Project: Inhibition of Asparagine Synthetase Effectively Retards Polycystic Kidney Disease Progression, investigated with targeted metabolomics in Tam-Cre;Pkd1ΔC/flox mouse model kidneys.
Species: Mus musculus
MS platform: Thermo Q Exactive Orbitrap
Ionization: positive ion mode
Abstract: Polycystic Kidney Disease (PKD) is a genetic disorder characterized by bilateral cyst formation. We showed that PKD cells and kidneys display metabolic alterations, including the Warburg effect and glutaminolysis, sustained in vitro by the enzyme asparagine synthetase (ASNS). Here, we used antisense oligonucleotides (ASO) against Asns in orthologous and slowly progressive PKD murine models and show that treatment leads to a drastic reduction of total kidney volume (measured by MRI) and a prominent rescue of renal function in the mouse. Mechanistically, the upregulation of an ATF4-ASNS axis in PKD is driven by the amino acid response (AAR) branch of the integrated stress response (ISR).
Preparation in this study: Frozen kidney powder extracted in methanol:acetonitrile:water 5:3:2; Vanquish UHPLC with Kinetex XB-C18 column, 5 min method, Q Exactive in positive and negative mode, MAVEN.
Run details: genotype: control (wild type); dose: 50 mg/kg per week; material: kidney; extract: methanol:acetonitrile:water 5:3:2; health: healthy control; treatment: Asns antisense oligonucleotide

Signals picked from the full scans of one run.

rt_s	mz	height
41	73.791	5.8e5
41	686.099	5.1e5
41	121.065	4.6e5
41	80.050	4.5e5
41	159.051	1.0e6
41	370.052	7.5e5
41	143.082	4.6e5
41	141.066	2.8e5
41	310.113	1.9e5
41	97.028	1.4e5
41	277.103	1.6e6
41	385.129	1.6e6
41	292.202	1.2e6
41	144.102	1.2e6
41	290.135	1.2e6
41	101.060	9.7e5
41	349.067	9.0e5
41	695.134	9.0e5
41	306.169	8.4e5
41	161.130	8.3e5
41	325.043	8.2e5
41	147.044	8.2e5
41	175.108	8.0e5
41	170.065	7.3e5
41	146.092	7.0e5
41	320.091	6.9e5
41	136.062	6.4e5
41	245.077	5.9e5
41	229.118	5.9e5
41	247.042	5.8e5
41	696.118	5.8e5
41	338.102	5.7e5
41	299.161	5.7e5
41	186.106	5.3e5
41	219.098	5.2e5
41	605.174	4.0e5
41	671.149	3.9e5
41	278.572	3.7e5
41	362.086	3.3e5
41	173.092	2.5e5
41	331.076	2.5e5
41	144.066	1.7e5
41	332.069	1.5e5
41	157.013	1.2e5
42	290.160	1.6e6
42	251.070	1.4e6
42	189.123	1.4e6
42	284.099	1.4e6
42	656.138	1.4e6
42	246.091	1.3e6
42	139.050	1.2e6
42	203.139	1.1e6
42	371.604	1.1e6
42	261.144	1.1e6
42	433.106	1.1e6
42	165.055	1.0e6
42	133.061	9.9e5
42	219.134	9.9e5
42	192.032	9.8e5
42	130.086	9.7e5
42	241.155	9.6e5
42	349.118	9.0e5
42	145.050	8.8e5
42	233.059	8.5e5
42	233.150	8.1e5
42	146.027	7.9e5
42	113.035	7.8e5
42	261.058	7.7e5
42	260.160	7.6e5
42	298.097	7.2e5
42	88.022	6.9e5
42	195.123	6.9e5
42	231.170	6.3e5
42	297.144	6.3e5
42	115.050	6.2e5
42	276.144	6.1e5
42	202.180	5.9e5
42	243.183	5.7e5
42	247.129	5.7e5
42	138.049	5.4e5
42	120.081	5.4e5
42	178.134	5.3e5
42	828.089	5.2e5
42	262.129	5.2e5
42	169.036	5.1e5
42	827.923	5.0e5
42	246.145	4.8e5
42	318.191	4.6e5
42	76.021	3.9e5
42	565.194	3.8e5
42	146.605	3.5e5
42	187.108	3.4e5
42	384.115	3.4e5
42	205.064	3.4e5
42	192.052	3.3e5
42	794.580	3.2e5
42	158.096	3.2e5
42	314.091	3.1e5
42	278.613	3.1e5
42	217.155	3.1e5
42	205.118	3.0e5
42	237.123	2.8e5
42	143.034	2.8e5
42	474.069	2.7e5
42	369.591	2.6e5
42	267.134	2.4e5
42	189.039	2.3e5
42	290.081	2.3e5
42	606.158	2.2e5
42	152.071	2.0e5
42	223.988	2.0e5
42	180.101	1.9e5
42	306.075	1.9e5
42	681.355	1.8e5
42	215.016	1.7e5
42	126.055	1.6e5
42	114.055	1.5e5
42	128.071	1.2e5
42	217.105	1.4e6
42	205.097	9.1e5
42	188.071	7.3e5
42	182.985	4.9e5
42	260.106	4.8e5
42	90.526	4.3e5
42	276.180	4.2e5
42	141.959	3.6e5
42	231.084	3.4e5
42	127.039	1.9e5
42	405.238	1.5e5
42	156.077	8.9e4
42	261.131	1.1e6
42	172.977	8.2e5
42	89.507	7.6e5
42	111.020	6.8e5
42	99.512	5.4e5
42	113.964	3.8e5
42	828.256	3.7e5
42	234.957	3.7e5
42	343.211	3.6e5
42	193.930	3.3e5
42	154.990	3.1e5
42	112.018	2.5e5
42	100.510	2.4e5
42	131.501	2.3e5
42	177.032	2.3e5
42	275.110	1.7e5
42	82.537	1.6e5
42	255.232	1.5e5
42	124.039	1.3e5
42	220.118	7.4e5
42	249.156	7.1e5
42	239.149	4.8e5
42	291.907	1.9e5
42	211.941	1.5e5
42	236.957	1.5e5
42	283.263	1.3e5
42	81.521	1.1e5
42	110.522	8.1e4
42	378.069	8.0e4
43	84.045	6.2e5
43	195.003	2.5e5
43	201.927	1.9e5
43	206.055	1.0e5
43	347.025	9.3e4
43	173.021	1.1e6
43	298.036	1.3e5
43	175.090	1.1e5
43	169.986	1.1e5
43	450.058	9.7e4
43	223.999	9.2e4
43	387.010	8.2e4
43	386.026	7.9e4
43	348.006	7.0e4
43	288.075	5.7e4
43	155.010	2.1e5
43	372.545	6.5e5
43	100.076	6.4e5
43	142.026	4.4e5
43	176.952	6.1e4
44	560.079	2.2e5
44	744.083	1.6e5
44	114.066	6.5e4
44	113.000	1.3e6
44	140.011	1.7e5
44	275.053	1.4e5
44	258.103	1.1e5
44	243.026	6.4e4
44	574.095	6.4e4
44	116.995	8.7e4
44	386.047	8.6e4
44	326.108	8.1e4
44	261.037	6.8e4
44	319.136	5.8e4
44	283.175	2.4e5
44	130.159	1.2e5
44	157.026	6.3e4
45	371.036	2.5e5
45	174.957	1.9e5
45	459.987	6.0e4
45	229.907	2.0e5
45	79.021	7.4e4
45	133.927	6.2e4
46	123.055	1.5e6
46	137.046	8.7e5
46	231.904	6.6e4
46	153.041	1.5e5
46	205.064	1.7e5
46	148.043	1.5e5
46	210.135	7.6e4
46	203.975	5.9e4
46	448.290	4.4e5
46	284.134	1.7e5
46	215.016	1.6e5
47	261.058	2.8e5
47	131.930	2.0e5
47	149.940	1.6e5
47	142.948	9.8e4
47	167.013	7.4e4
47	159.028	7.3e4
47	172.956	1.2e6
47	174.953	3.9e5
47	125.986	1.0e5
47	170.961	7.4e4
47	110.521	7.3e4
47	85.076	6.8e4
47	99.014	2.3e5
47	99.012	6.4e4
48	90.008	8.6e4
48	134.039	8.0e4
48	428.037	8.5e5
48	127.979	2.0e5
48	105.520	1.9e5
48	110.522	1.3e5
48	168.983	1.1e5
48	224.948	7.5e4
48	526.954	7.1e4
48	169.006	5.7e4
49	261.491	2.7e5
49	136.062	1.6e5
49	145.990	1.1e5
49	450.019	1.0e5
49	229.975	6.6e4
49	111.020	1.1e6
49	90.526	9.1e5
49	182.029	2.0e5
49	345.894	7.6e4
49	175.942	7.1e4
49	106.520	6.7e4
49	110.020	1.5e6
49	88.076	1.8e5
49	91.006	1.7e5
49	261.995	9.5e4
49	177.008	5.5e4
50	319.955	1.1e5
50	186.009	6.6e4
50	144.982	1.2e5
51	173.980	1.1e5
51	222.504	5.5e4
51	214.004	1.3e5
51	142.966	1.3e5
52	185.983	1.9e5
52	144.957	8.0e4
52	222.112	1.1e5
52	186.076	5.5e4
52	574.095	5.3e4
52	182.081	3.9e5
52	309.089	2.0e5
52	183.988	6.5e4
52	77.023	6.5e4
52	615.175	5.9e4
52	169.036	5.9e4
52	148.043	3.7e5
52	126.972	2.2e5
52	251.070	1.9e5
52	179.048	1.7e5
52	224.128	9.8e4
52	233.059	8.4e4
52	139.963	7.3e4
53	166.053	3.7e5
53	613.159	2.5e5
53	150.058	2.1e5
53	99.531	1.6e5
53	193.068	1.6e5
53	108.518	1.2e5
53	128.951	8.6e4
53	210.061	7.9e4
53	335.977	7.1e4
53	169.977	6.9e4
53	285.993	6.9e4
53	289.981	6.0e4
53	360.529	5.7e4
53	153.041	7.3e5
53	371.604	6.6e5
53	437.134	6.5e5
53	333.570	5.2e5
53	215.016	4.0e5
53	250.038	3.7e5
53	248.149	2.5e5
53	233.982	2.4e5
53	287.980	2.3e5
53	113.035	2.3e5
53	230.982	2.2e5
53	137.988	2.1e5
53	242.982	2.0e5
53	140.987	2.0e5
53	158.118	2.0e5
53	349.118	1.6e5
53	666.132	1.5e5
53	159.028	1.4e5
53	245.077	1.3e5
53	290.135	1.3e5
53	320.091	7.7e4
53	334.043	7.2e4
53	88.023	7.1e4
53	174.034	6.9e4
53	206.048	5.9e4
53	372.601	5.8e4
53	217.003	5.7e4
53	176.055	5.7e4
53	325.056	5.6e4
53	129.018	5.5e4
53	182.081	1.3e6
53	130.050	8.0e5
53	608.089	4.5e5
53	269.088	3.7e5
53	165.055	2.3e5
53	322.107	1.7e5
53	90.008	1.4e5
53	147.044	8.8e4
53	269.101	7.6e4
53	135.081	6.0e4
53	152.057	5.7e4
53	261.058	2.8e5
53	205.064	2.5e5
53	284.099	1.7e5
53	204.087	1.3e5
53	338.102	8.8e4
54	190.988	2.9e5
54	291.070	1.0e5
54	630.071	7.7e4
54	589.044	5.3e4
54	99.014	3.8e5
54	249.054	9.7e4
54	168.013	7.4e4
55	405.009	2.4e5
55	662.008	6.1e4
55	173.977	6.5e4
56	213.980	1.7e5
56	244.998	8.7e4
56	86.097	4.9e5
56	170.982	1.6e5
57	99.014	3.5e5
57	176.038	1.3e5
58	110.020	1.3e6
58	99.014	3.3e5
59	99.512	1.5e6
59	112.519	5.4e4
59	661.000	6.1e4
60	292.202	3.4e5
60	147.044	2.8e5
60	146.605	2.2e5
60	146.165	1.8e5
60	110.020	1.5e6
60	99.014	3.7e5
60	131.082	7.2e4
61	258.977	5.7e4
62	162.058	6.0e5
62	99.014	4.2e5
62	314.091	5.4e4
62	464.081	3.1e5
63	116.962	6.1e4
63	173.078	9.3e4
63	110.020	1.6e6
63	218.139	8.9e5
63	148.019	6.6e4
64	262.165	1.1e5
64	100.011	6.3e5
65	99.014	3.7e5
65	232.980	2.1e5
65	177.055	1.5e5
65	322.212	5.4e4
65	161.610	7.2e4
65	73.532	1.0e5
66	99.014	4.1e5
66	81.521	4.0e5
66	441.189	8.0e4
66	90.526	1.1e6
67	99.014	4.0e5
67	83.038	6.4e4
69	110.020	1.7e6
69	250.094	5.5e4
70	110.020	1.6e6
70	157.086	5.8e4
70	158.003	5.1e5
70	99.014	4.1e5
70	176.013	1.2e5
71	99.014	4.2e5
72	110.522	1.7e5
72	143.040	1.0e5
72	112.520	5.5e4
